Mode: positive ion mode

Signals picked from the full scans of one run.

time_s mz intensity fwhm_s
3 159.973 1.2e1 3
4 102.016 1.3e1 2
5 158.010 1.6e1 5
8 182.993 9.9e0 4
9 117.940 2.9e1 20
10 115.967 1.0e1 2
15 158.007 1.9e1 7
16 186.964 2.9e1 10
16 102.019 9.1e0 5
17 130.971 4.5e1 25
17 118.946 1.8e1 17
17 107.954 1.1e1 4
17 139.029 9.1e0 4
18 143.965 2.2e1 8
21 142.962 1.2e1 3
21 159.969 1.0e1 8
21 106.991 9.1e0 3
22 186.960 2.0e1 7
23 139.966 9.1e0 5
23 107.958 1.1e1 4
23 236.944 9.1e0 4
25 145.933 3.1e1 18
25 158.007 1.3e1 6
26 143.963 2.2e1 7
26 258.900 1.1e1 4
27 184.983 9.8e0 4
28 114.975 1.1e1 7
28 111.032 1.1e1 8
28 135.948 1.2e1 15
29 128.955 4.1e1 25
29 117.938 2.0e1 12
29 112.955 9.6e0 5
31 145.934 2.6e1 4
31 158.004 1.6e1 5
31 186.962 2.7e1 12
33 102.015 1.3e1 7
33 139.974 1.0e1 4
36 107.954 1.3e1 3
37 142.967 1.2e1 6
37 111.029 1.1e1 4
38 118.946 1.1e1 4
38 135.952 1.8e1 5
38 158.006 1.5e1 5
41 146.170 3.2e1 4
42 124.045 1.0e1 4
42 301.903 3.4e1 3
42 133.001 2.8e1 4
42 674.841 2.8e1 3
42 483.857 2.4e1 3
42 558.851 2.2e1 3
42 753.865 2.0e1 2
42 110.267 1.9e1 3
42 105.968 1.3e1 4
42 218.995 9.1e0 4
43 444.843 5.2e1 3
43 441.882 4.3e1 2
43 300.907 4.2e1 4
43 263.942 4.2e1 3
43 123.045 3.7e1 4
43 555.867 3.6e1 3
43 215.922 3.6e1 3
43 451.911 2.8e1 3
43 452.904 2.7e1 3
43 105.005 2.6e1 4
43 557.856 2.5e1 4
43 755.856 2.2e1 2
43 116.990 2.0e1 4
43 757.845 1.8e1 4
43 870.843 1.2e1 3
43 129.030 4.2e1 3
43 411.927 4.1e1 4
43 298.948 2.9e1 3
43 702.799 2.2e1 3
44 115.995 2.9e1 3
44 328.904 1.3e1 4
44 149.957 2.8e1 4
47 1044.481 4.8e1 2
48 969.519 4.4e1 3
48 1248.413 3.9e1 3
50 293.151 3.8e1 3
50 116.038 3.1e1 2
50 298.998 4.8e1 4
50 176.899 4.6e1 4
52 177.067 2.8e1 3
52 510.794 2.6e1 4
52 203.058 3.2e1 3
52 202.953 1.5e1 3
53 197.014 4.5e1 2
53 564.225 3.5e1 2
53 336.954 1.4e1 3
55 157.019 2.2e1 4
56 161.097 5.0e1 4
56 503.214 5.0e1 5
56 1407.942 2.7e1 3
56 255.109 2.3e1 4
56 366.112 4.8e1 5
56 666.190 4.2e1 3
56 115.042 3.9e1 4
56 1049.317 3.3e1 4
56 268.095 2.0e1 3
57 1054.320 4.7e1 3
57 1225.384 3.6e1 3
57 189.045 3.5e1 4
57 1125.327 3.4e1 3
57 128.041 2.5e1 4
57 225.025 2.0e1 4
57 101.027 1.9e1 4
57 709.232 1.8e1 4
57 136.065 4.5e1 3
57 883.764 4.1e1 3
57 112.053 3.7e1 2
57 1409.447 3.6e1 4
57 1578.480 3.6e1 3
57 462.190 3.0e1 4
57 784.216 2.8e1 4
57 1467.458 1.6e1 3
58 448.168 4.2e1 4
58 414.046 3.8e1 4
58 525.671 3.0e1 4
58 370.082 2.6e1 6
58 354.107 2.6e1 4
58 832.312 2.1e1 4
58 477.163 2.2e1 4
58 337.089 2.2e1 4
59 366.118 4.3e1 5
59 776.127 4.1e1 4
59 797.138 3.5e1 4
59 874.103 3.0e1 5
59 120.066 1.3e1 7
59 378.028 1.2e1 3
59 859.137 5.2e1 5
59 1201.241 3.8e1 4
59 838.131 2.2e1 2
59 106.052 1.4e1 2
60 247.047 3.8e1 10
60 120.072 9.6e0 6
60 433.025 2.7e1 5
60 487.045 1.8e1 5
60 499.136 1.5e1 4
61 495.017 4.1e1 4
61 494.023 2.1e1 4
61 455.111 2.1e1 6
61 499.117 1.7e1 4
61 603.088 1.6e1 5
61 321.966 1.0e1 3
61 363.006 1.4e1 2
61 210.945 1.3e1 5
62 397.049 3.2e1 8
62 519.011 1.4e1 7
62 337.095 1.4e1 4
62 305.999 2.4e1 4
62 305.149 1.0e1 5
63 531.074 2.3e1 5
64 113.966 1.9e1 3
64 130.972 1.1e1 3
64 366.112 1.0e1 2
65 397.039 1.9e1 4
65 334.983 1.5e1 7
65 159.947 1.0e1 4
65 739.171 1.0e1 3
65 438.019 1.0e1 3
65 127.042 3.1e1 10
65 490.180 1.1e1 6
66 205.958 2.5e1 6
66 115.040 1.4e1 5
66 143.037 1.3e1 8
66 495.015 2.3e1 6
66 368.015 1.8e1 6
66 333.974 1.3e1 5
66 177.958 1.1e1 5
67 277.034 5.1e1 8
67 322.978 2.4e1 2
67 334.973 1.6e1 4
67 361.992 2.1e1 4
68 363.008 3.7e1 6
68 460.207 1.1e1 4
69 139.039 2.5e1 3
70 325.048 3.2e1 4
70 147.082 2.1e1 8
71 114.972 1.6e1 3
71 260.973 1.3e1 6
71 202.963 9.1e0 5
72 114.976 1.5e1 4
72 113.967 2.9e1 7
73 128.953 2.5e1 8
73 233.983 9.1e0 5
74 185.019 1.1e1 5
75 276.002 3.6e1 4
75 277.111 3.0e1 4
75 115.041 1.6e1 4
75 130.972 2.7e1 14
75 365.108 2.0e1 5
76 306.009 1.1e1 7
76 152.062 2.6e1 8
77 460.207 3.0e1 3
77 128.956 2.9e1 6
78 115.045 1.5e1 5
78 101.026 1.5e1 6
78 217.959 1.0e1 5
78 136.065 4.5e1 3
